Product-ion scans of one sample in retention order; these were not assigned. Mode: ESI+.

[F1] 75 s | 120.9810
strong (>30%): 84.960 102.970 120.982
medium (5-30%): 84.988
weak (<5%): 85.962

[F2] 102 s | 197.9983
strong (>30%): 152.058 158.968 174.978 176.970 180.948 181.032 181.086 194.990 198.002
medium (5-30%): 160.989 168.119

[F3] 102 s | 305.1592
strong (>30%): 305.156
medium (5-30%): 112.038 162.935 177.127 190.110 214.881 237.056 247.088 258.143 276.946 279.908 289.061 295.895 303.132
weak (<5%): 111.089 131.007 160.894 161.005 196.916 218.911 250.081 265.896 271.774 278.710 285.173 288.929 292.735

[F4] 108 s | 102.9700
strong (>30%): 84.960 88.024
medium (5-30%): 79.018 97.029 102.968

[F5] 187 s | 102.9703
strong (>30%): 84.960 88.026 102.970
medium (5-30%): 79.018 84.978 100.030

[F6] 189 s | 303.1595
strong (>30%): 303.158
medium (5-30%): 122.053 123.113 216.011 218.911 256.901 259.004 262.920 274.898 275.010 283.914 285.276 286.886 286.927 287.125 290.077 300.906 301.159 301.264
weak (<5%): 283.973 300.309

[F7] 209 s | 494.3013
strong (>30%): 133.087 190.118 199.133 207.049 221.146 232.936 241.930 253.097 265.886 275.179 318.986 319.923 320.906 354.825 391.354 400.262 402.852 416.723 432.360 441.488 442.483 449.156 449.497 466.698 469.214 474.698 476.833 491.262

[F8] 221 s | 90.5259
strong (>30%): 79.019 88.024 88.525
weak (<5%): 88.148

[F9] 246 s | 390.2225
strong (>30%): 390.223
medium (5-30%): 87.077 103.077 195.111 370.878 387.716 388.221
weak (<5%): 89.060 131.113 133.090 147.099 166.092 175.153 239.136 263.913 292.901 314.863 316.847 319.096 319.153 334.861 336.890 352.873 359.875 360.874 368.363 368.889 388.709

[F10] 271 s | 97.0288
strong (>30%): 78.999

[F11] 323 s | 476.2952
strong (>30%): 476.293
medium (5-30%): 103.076 133.084 143.110 147.117 165.089 191.130 211.123 241.227 261.146 277.131 305.189 320.158 337.102 349.897 361.883 363.801 375.802 378.896 417.260 427.840 428.851 431.264 444.497 449.857 455.210 456.839 466.323

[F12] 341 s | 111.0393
strong (>30%): 74.975 85.887 91.029 97.031 99.017

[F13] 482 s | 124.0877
strong (>30%): 124.088

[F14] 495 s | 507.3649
strong (>30%): 507.363
medium (5-30%): 107.085 184.890 207.138 209.872 211.169 242.917 247.928 251.155 255.231 295.267 393.175 405.270 405.751 453.052 501.222 505.524
weak (<5%): 198.193 229.191 252.127 283.059 327.342 431.739 463.048 504.463

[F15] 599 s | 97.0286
strong (>30%): 79.941 97.031
medium (5-30%): 95.030

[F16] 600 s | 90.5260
strong (>30%): 88.023
medium (5-30%): 79.016 82.024 89.015
weak (<5%): 80.016

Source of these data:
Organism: Homo sapiens
Acquired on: maXis
Method: C18 reverse phase, ESI positive, maXis
Material: facial skin swab
Extract: ethanol-water 1:1
Clinical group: healthy
Study: Shiseido skin samples
MassIVE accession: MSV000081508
